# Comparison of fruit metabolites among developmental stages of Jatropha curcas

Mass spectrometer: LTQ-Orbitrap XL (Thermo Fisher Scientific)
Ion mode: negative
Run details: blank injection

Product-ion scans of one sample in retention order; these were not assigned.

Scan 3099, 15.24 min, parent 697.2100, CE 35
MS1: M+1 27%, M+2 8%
m/z 207.143: 46, 287.185: 4, 304.177: 21, 340.125: 4, 347.920: 100, 481.133: 3, 538.246: 2, 541.330: 4, 545.343: 3, 592.558: 9, 593.232: 17, 619.182: 15, 638.772: 2, 653.160: 6.

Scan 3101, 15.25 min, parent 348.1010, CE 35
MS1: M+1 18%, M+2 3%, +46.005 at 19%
m/z 207.074: 100, 304.044: 82.

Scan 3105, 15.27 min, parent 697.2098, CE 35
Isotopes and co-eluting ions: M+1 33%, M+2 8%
m/z 207.086: 41, 270.164: 8, 304.150: 36, 347.378: 12, 348.066: 100, 494.037: 7, 551.066: 6, 582.187: 7, 592.717: 9, 593.322: 10, 606.670: 6, 618.914: 6, 619.517: 5, 652.820: 7.

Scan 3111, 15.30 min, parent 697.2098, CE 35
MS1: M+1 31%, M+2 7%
m/z 201.169: 5, 207.094: 59, 304.071: 22, 347.736: 100, 348.433: 6, 459.956: 7, 548.186: 8, 549.464: 5, 592.650: 6, 619.158: 13, 622.802: 5, 632.672: 5, 638.863: 13, 653.272: 5.

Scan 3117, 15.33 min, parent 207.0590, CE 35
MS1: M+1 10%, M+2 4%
m/z 74.057: 46, 161.087: 56, 163.042: 22, 173.128: 100, 189.133: 15.

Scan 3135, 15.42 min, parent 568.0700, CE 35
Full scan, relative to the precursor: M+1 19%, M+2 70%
m/z 207.078: 66, 218.872: 7, 304.156: 41, 347.877: 100, 548.862: 2.

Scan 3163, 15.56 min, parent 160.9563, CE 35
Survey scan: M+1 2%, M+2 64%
m/z 85.119: 15, 88.969: 11, 97.078: 15, 99.048: 3, 101.136: 3, 113.082: 7, 117.048: 2, 125.093: 100, 130.939: 35, 133.160: 6, 140.992: 2, 143.080: 12.

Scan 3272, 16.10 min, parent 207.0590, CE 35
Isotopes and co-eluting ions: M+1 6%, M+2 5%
m/z 74.044: 40, 84.007: 3, 134.034: 3, 161.011: 40, 163.008: 18, 173.082: 100, 189.139: 10.

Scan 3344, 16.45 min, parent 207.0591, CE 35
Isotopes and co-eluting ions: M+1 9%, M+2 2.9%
m/z 71.982: 2, 74.042: 31, 84.041: 3, 134.054: 2, 161.129: 41, 163.090: 19, 173.057: 100, 189.086: 8.

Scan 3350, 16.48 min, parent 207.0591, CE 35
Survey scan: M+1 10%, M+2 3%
m/z 74.041: 44, 83.974: 4, 161.076: 45, 163.069: 15, 173.084: 100, 188.994: 11.

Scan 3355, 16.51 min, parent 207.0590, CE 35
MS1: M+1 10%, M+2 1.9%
m/z 74.054: 35, 84.051: 3, 134.155: 4, 161.066: 40, 163.033: 13, 173.125: 100, 189.179: 9.

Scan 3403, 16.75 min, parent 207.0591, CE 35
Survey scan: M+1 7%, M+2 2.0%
m/z 74.056: 39, 84.079: 3, 134.129: 4, 161.090: 41, 162.994: 19, 173.111: 100, 189.070: 10.

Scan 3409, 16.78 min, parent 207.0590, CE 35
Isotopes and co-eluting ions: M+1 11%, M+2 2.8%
m/z 74.049: 37, 84.055: 2, 161.104: 49, 163.022: 16, 173.103: 100, 189.098: 9.

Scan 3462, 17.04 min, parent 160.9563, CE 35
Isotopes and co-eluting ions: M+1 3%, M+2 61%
m/z 59.040: 9, 71.006: 7, 85.037: 13, 88.942: 11, 97.046: 23, 99.128: 7, 101.096: 9, 113.122: 3, 115.126: 3, 115.901: 4, 125.044: 100, 131.127: 52, 133.099: 5, 143.057: 20.

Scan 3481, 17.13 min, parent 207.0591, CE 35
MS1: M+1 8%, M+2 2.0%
m/z 72.061: 2, 73.942: 37, 134.130: 3, 161.035: 70, 163.031: 21, 173.112: 100, 189.058: 10.

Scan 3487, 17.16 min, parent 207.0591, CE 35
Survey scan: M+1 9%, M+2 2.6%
m/z 73.982: 41, 134.121: 3, 161.087: 43, 163.041: 14, 163.972: 3, 173.154: 100, 189.070: 10.

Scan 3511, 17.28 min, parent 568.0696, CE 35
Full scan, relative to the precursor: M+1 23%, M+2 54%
m/z 207.177: 35, 218.878: 5, 304.172: 29, 347.057: 16, 347.914: 100.

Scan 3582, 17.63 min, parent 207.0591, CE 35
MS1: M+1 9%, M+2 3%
m/z 74.081: 37, 134.028: 3, 161.058: 45, 163.026: 15, 173.148: 100, 189.091: 12.

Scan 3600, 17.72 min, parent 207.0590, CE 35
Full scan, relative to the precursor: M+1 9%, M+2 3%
m/z 74.068: 45, 134.137: 2, 161.093: 40, 163.077: 16, 164.160: 3, 173.136: 100, 189.100: 10.

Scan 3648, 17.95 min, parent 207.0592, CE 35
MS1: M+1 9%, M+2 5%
m/z 73.993: 47, 84.120: 2, 134.064: 2, 161.090: 52, 163.064: 13, 163.925: 3, 173.141: 100, 189.150: 14.

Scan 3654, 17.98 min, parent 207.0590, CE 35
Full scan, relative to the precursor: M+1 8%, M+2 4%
m/z 74.093: 38, 134.076: 3, 161.135: 42, 163.006: 18, 173.053: 100, 189.163: 12.

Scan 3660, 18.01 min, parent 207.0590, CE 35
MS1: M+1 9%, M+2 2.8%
m/z 71.981: 3, 74.054: 41, 160.992: 56, 163.019: 16, 173.146: 100, 178.844: 3, 189.087: 12.

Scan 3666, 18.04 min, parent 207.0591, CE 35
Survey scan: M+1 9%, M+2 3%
m/z 74.032: 37, 134.139: 3, 161.068: 54, 163.042: 16, 173.024: 100, 189.130: 8.

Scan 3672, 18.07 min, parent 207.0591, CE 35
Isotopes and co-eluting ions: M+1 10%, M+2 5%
m/z 73.953: 36, 83.985: 2, 134.058: 3, 161.045: 39, 163.048: 15, 173.046: 100, 189.168: 10.

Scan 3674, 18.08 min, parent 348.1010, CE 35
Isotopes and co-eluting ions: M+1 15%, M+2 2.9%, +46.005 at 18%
m/z 207.092: 100, 304.060: 87.

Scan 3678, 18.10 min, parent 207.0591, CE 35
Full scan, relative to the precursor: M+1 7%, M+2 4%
m/z 73.975: 32, 161.005: 60, 163.057: 20, 173.075: 100, 189.108: 8.

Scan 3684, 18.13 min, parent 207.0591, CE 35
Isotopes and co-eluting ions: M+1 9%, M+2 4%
m/z 74.052: 40, 161.065: 45, 163.094: 16, 173.118: 100, 189.085: 9.

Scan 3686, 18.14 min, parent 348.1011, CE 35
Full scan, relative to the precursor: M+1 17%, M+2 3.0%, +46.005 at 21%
m/z 207.083: 100, 304.069: 85.

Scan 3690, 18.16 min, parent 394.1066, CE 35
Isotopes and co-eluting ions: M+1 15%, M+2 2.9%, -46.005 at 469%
m/z 166.027: 15, 347.990: 100, 352.007: 60, 371.930: 15.

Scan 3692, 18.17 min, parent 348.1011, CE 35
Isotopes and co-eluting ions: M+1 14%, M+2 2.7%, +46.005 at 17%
m/z 207.105: 100, 304.064: 83.

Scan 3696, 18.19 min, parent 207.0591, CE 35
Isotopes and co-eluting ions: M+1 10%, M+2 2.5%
m/z 74.032: 37, 84.017: 4, 134.051: 4, 161.133: 56, 163.015: 18, 173.031: 100, 189.050: 8.

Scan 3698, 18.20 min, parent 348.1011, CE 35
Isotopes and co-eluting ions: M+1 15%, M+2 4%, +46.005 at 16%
m/z 207.064: 100, 304.096: 84.

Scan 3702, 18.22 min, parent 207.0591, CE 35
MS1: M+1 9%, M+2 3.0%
m/z 72.076: 3, 74.098: 36, 134.048: 4, 161.051: 57, 163.037: 22, 164.082: 2, 173.155: 100, 189.069: 6.

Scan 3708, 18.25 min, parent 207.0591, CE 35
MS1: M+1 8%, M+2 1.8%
m/z 74.036: 33, 160.992: 42, 163.175: 8, 173.147: 100, 189.007: 7.

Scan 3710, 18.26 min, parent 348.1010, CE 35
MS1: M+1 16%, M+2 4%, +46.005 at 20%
m/z 207.103: 100, 304.126: 75.

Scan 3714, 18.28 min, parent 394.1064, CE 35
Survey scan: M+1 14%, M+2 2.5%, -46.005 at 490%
m/z 347.861: 100, 351.052: 30.

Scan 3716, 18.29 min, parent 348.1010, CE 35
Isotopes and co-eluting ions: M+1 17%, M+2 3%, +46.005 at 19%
m/z 207.086: 100, 304.055: 85.

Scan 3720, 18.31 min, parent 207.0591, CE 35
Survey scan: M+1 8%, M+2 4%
m/z 74.012: 48, 83.946: 3, 134.166: 2, 161.010: 37, 163.065: 18, 164.183: 3, 173.106: 100, 189.049: 8.

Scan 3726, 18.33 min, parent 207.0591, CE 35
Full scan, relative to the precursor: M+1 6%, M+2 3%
m/z 73.971: 38, 84.075: 3, 134.138: 2, 160.995: 66, 163.002: 23, 173.094: 100, 189.044: 11.

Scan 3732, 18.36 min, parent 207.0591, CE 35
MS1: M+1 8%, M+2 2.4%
m/z 74.012: 32, 161.105: 48, 163.053: 14, 173.148: 100, 189.105: 8.

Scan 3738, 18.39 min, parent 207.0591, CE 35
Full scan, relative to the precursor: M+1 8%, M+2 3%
m/z 74.042: 39, 84.088: 4, 161.076: 53, 163.056: 19, 173.105: 100, 189.184: 11.

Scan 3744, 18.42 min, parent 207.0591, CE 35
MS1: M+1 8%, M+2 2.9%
m/z 71.972: 2, 73.947: 33, 83.919: 2, 134.121: 3, 150.136: 3, 161.055: 49, 163.052: 16, 164.173: 3, 173.171: 100, 189.059: 11.

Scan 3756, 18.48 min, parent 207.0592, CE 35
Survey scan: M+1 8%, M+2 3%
m/z 74.035: 37, 84.051: 3, 134.062: 4, 150.110: 3, 161.104: 56, 162.979: 21, 173.131: 100, 189.180: 9.

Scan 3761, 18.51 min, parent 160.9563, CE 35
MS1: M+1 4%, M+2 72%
m/z 59.059: 2, 85.019: 15, 88.983: 22, 97.045: 21, 99.135: 10, 103.072: 3, 113.025: 11, 115.114: 5, 124.963: 100, 131.071: 64, 133.061: 2, 140.977: 2, 143.150: 3.

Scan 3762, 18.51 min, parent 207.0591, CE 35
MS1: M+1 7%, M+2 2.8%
m/z 73.979: 32, 161.032: 43, 163.002: 12, 173.112: 100, 189.115: 13.

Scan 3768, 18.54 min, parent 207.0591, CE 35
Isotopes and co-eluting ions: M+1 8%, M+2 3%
m/z 72.098: 2, 74.019: 37, 134.166: 3, 161.098: 50, 162.900: 13, 164.108: 2, 173.056: 100, 178.896: 2, 189.106: 11.

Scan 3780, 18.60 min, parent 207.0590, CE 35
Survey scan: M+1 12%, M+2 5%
m/z 74.038: 36, 84.062: 3, 134.128: 7, 161.054: 51, 162.968: 14, 173.135: 100, 189.083: 14.

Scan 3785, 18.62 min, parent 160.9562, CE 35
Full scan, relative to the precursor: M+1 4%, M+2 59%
m/z 59.054: 10, 71.075: 8, 85.015: 12, 89.111: 19, 97.007: 26, 101.094: 14, 113.102: 13, 115.145: 3, 124.955: 100, 128.981: 2, 131.127: 45, 143.079: 8.

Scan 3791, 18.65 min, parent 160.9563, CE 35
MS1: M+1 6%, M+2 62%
m/z 58.953: 10, 85.085: 14, 87.084: 5, 89.036: 32, 98.974: 5, 101.096: 5, 115.075: 4, 116.937: 5, 124.970: 100, 129.076: 5, 131.105: 50, 132.848: 4, 143.074: 17.

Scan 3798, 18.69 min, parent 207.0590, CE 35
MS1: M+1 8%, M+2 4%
m/z 74.075: 45, 83.867: 3, 134.122: 2, 161.024: 58, 163.091: 22, 173.160: 100, 189.060: 11.

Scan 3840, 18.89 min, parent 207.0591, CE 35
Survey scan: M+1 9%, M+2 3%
m/z 71.960: 2, 74.074: 37, 84.095: 3, 134.035: 2, 161.100: 52, 163.019: 16, 173.060: 100, 189.009: 6.

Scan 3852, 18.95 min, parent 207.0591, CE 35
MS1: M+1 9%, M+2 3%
m/z 73.971: 44, 134.052: 4, 161.050: 52, 162.911: 17, 173.118: 100, 189.069: 16.

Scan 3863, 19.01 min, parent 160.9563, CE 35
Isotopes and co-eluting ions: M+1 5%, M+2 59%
m/z 58.934: 5, 70.888: 7, 72.936: 5, 85.097: 12, 87.101: 3, 88.904: 14, 97.054: 18, 98.943: 4, 113.148: 4, 117.085: 6, 125.019: 100, 131.021: 60, 141.181: 3, 143.065: 10.

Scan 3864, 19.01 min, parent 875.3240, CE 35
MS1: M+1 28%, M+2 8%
m/z 507.104: 4, 525.714: 2, 605.325: 3, 625.526: 18, 668.016: 20, 708.596: 5, 709.822: 53, 710.461: 15, 722.868: 4, 726.881: 24, 727.960: 100, 828.529: 24, 829.257: 3, 856.221: 6.

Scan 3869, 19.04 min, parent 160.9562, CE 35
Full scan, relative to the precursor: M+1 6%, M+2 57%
m/z 70.977: 2, 85.053: 14, 89.086: 18, 97.100: 18, 98.954: 6, 101.082: 5, 116.997: 2, 125.053: 100, 131.062: 48, 133.153: 2, 143.175: 13.

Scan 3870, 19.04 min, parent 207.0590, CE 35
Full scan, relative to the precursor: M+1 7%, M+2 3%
m/z 74.043: 36, 84.121: 2, 134.115: 3, 161.035: 56, 163.074: 15, 173.080: 100, 189.068: 9.

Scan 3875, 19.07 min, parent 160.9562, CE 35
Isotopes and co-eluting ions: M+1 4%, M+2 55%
m/z 58.975: 2, 70.926: 4, 83.030: 3, 87.094: 2, 89.053: 25, 97.107: 23, 101.052: 7, 113.094: 4, 115.011: 4, 116.908: 8, 124.962: 100, 131.128: 62.

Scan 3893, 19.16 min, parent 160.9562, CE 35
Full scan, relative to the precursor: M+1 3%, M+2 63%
m/z 70.923: 11, 87.111: 2, 89.054: 15, 97.046: 24, 98.989: 9, 101.034: 6, 112.919: 5, 115.055: 4, 116.918: 6, 125.052: 100, 131.092: 52, 133.052: 4, 142.968: 8, 145.149: 2.

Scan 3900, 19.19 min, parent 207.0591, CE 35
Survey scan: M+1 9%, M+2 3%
m/z 73.997: 39, 161.060: 58, 162.985: 14, 173.103: 100, 189.082: 11.

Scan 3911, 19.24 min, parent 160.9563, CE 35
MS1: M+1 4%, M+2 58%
m/z 70.988: 6, 83.009: 7, 85.060: 20, 89.029: 19, 97.025: 21, 99.135: 6, 101.119: 5, 113.075: 8, 115.156: 9, 117.156: 15, 124.984: 100, 131.103: 63, 132.920: 7, 143.013: 12.

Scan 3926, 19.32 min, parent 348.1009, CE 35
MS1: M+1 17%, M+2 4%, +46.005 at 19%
m/z 207.035: 100, 304.087: 82.

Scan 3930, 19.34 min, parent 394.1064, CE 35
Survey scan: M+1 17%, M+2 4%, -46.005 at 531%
m/z 207.256: 11, 219.890: 11, 323.249: 17, 325.928: 15, 346.962: 19, 347.963: 100, 376.808: 64.

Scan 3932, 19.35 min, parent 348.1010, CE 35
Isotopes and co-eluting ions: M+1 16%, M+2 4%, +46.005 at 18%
m/z 207.020: 100, 304.046: 83.

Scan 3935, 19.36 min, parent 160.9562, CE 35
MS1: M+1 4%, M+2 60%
m/z 71.032: 3, 82.958: 4, 85.020: 18, 89.031: 26, 97.047: 15, 98.866: 2, 101.094: 7, 102.995: 5, 117.103: 6, 124.994: 100, 130.995: 61, 133.139: 5, 140.969: 4, 143.063: 7.

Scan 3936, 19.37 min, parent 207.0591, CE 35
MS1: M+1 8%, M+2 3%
m/z 73.965: 32, 134.071: 3, 161.163: 70, 163.075: 22, 164.122: 3, 173.031: 100, 179.153: 2, 189.055: 13.

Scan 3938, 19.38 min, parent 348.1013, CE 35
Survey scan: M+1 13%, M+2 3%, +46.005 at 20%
m/z 207.067: 100, 304.061: 80.

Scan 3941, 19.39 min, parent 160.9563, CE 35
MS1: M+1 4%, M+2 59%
m/z 59.051: 5, 82.893: 3, 85.024: 20, 88.962: 24, 97.100: 17, 98.905: 5, 100.919: 3, 124.947: 100, 131.078: 47, 143.043: 12.

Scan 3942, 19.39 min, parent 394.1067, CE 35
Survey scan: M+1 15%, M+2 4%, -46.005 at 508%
m/z 347.887: 100, 375.474: 13, 376.444: 20.

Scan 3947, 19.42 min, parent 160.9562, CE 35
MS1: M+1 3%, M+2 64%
m/z 71.031: 3, 81.088: 3, 85.023: 11, 86.911: 4, 89.069: 8, 97.074: 13, 101.054: 5, 113.069: 6, 115.008: 4, 117.099: 3, 124.913: 100, 131.118: 50, 132.973: 4, 143.089: 16.

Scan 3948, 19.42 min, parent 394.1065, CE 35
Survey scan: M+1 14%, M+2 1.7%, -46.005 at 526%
m/z 215.103: 12, 347.864: 100, 350.963: 13, 358.051: 18.

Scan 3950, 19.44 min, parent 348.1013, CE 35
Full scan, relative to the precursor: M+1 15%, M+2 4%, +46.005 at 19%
m/z 207.058: 100, 304.024: 82.

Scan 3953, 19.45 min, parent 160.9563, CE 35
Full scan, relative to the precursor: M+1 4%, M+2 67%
m/z 70.973: 5, 75.065: 4, 84.977: 13, 89.108: 13, 97.096: 23, 99.084: 11, 101.113: 4, 113.059: 6, 124.974: 100, 129.017: 5, 131.067: 33, 140.942: 5, 143.029: 9, 144.916: 4.

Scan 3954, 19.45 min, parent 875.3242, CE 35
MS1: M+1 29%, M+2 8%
m/z 524.710: 5, 557.377: 3, 625.765: 9, 668.051: 58, 710.013: 100, 727.471: 45, 728.131: 38, 828.321: 63, 828.939: 28, 830.652: 6, 857.231: 4, 857.971: 3.

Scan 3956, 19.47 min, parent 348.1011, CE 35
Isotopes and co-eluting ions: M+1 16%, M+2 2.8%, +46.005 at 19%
m/z 207.113: 100, 304.139: 88.

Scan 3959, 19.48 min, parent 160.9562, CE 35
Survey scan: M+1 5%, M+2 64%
m/z 71.055: 5, 83.061: 4, 84.965: 22, 87.067: 5, 88.983: 32, 98.965: 6, 101.044: 7, 115.133: 6, 117.090: 5, 125.062: 100, 131.067: 50, 133.020: 6, 143.092: 11, 145.006: 3.

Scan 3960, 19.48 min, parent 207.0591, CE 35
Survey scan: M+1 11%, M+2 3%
m/z 74.019: 44, 84.083: 2, 134.103: 3, 160.972: 59, 162.991: 16, 173.135: 100, 189.093: 11.

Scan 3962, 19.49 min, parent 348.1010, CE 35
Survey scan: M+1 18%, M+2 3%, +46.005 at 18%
m/z 207.096: 100, 304.045: 79.

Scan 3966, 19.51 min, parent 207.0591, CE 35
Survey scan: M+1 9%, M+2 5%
m/z 73.986: 37, 84.085: 4, 134.106: 3, 161.078: 39, 163.065: 9, 173.092: 100, 189.156: 10.

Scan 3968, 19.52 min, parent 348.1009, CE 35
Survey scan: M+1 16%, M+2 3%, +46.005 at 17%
m/z 207.061: 100, 304.138: 76.

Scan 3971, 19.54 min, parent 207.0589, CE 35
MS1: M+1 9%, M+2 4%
m/z 72.070: 3, 74.066: 38, 84.029: 2, 134.049: 4, 161.015: 54, 162.960: 16, 173.066: 100, 189.038: 10.

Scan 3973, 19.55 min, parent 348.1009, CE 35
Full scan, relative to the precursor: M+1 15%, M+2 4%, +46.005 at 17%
m/z 207.110: 100, 304.089: 83.

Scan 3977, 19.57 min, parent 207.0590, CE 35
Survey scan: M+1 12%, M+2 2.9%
m/z 74.020: 49, 134.118: 5, 161.078: 45, 163.087: 19, 173.119: 100, 189.122: 9.

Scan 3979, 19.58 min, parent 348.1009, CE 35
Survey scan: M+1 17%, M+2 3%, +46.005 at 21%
m/z 207.060: 100, 304.071: 85.

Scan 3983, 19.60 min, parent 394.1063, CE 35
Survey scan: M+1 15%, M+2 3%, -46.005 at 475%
m/z 313.531: 11, 315.593: 16, 347.885: 100, 372.039: 26.

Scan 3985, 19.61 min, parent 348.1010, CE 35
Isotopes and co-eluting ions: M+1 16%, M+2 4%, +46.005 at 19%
m/z 207.083: 100, 304.122: 83.

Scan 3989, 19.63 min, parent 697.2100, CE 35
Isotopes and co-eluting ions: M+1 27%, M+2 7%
m/z 207.070: 47, 270.148: 4, 304.134: 31, 347.776: 100, 348.377: 6, 388.108: 4, 538.178: 9, 541.164: 6, 572.077: 7, 593.012: 12, 619.030: 7, 636.558: 5, 638.770: 11, 662.960: 4.

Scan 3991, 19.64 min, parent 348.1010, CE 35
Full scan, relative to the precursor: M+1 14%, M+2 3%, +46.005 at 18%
m/z 207.089: 100, 304.073: 85.

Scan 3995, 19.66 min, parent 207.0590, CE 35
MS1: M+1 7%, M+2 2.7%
m/z 84.064: 3, 134.014: 2, 161.074: 54, 162.968: 22, 173.027: 100, 189.048: 11.

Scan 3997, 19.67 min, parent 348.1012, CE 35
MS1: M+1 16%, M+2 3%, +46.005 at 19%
m/z 207.070: 100, 304.036: 81.

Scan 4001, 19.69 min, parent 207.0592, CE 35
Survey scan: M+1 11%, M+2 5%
m/z 74.092: 41, 161.036: 43, 162.986: 16, 173.090: 100, 189.053: 11.

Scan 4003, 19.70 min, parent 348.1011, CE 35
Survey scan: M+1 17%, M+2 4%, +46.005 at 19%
m/z 207.046: 100, 304.027: 80.
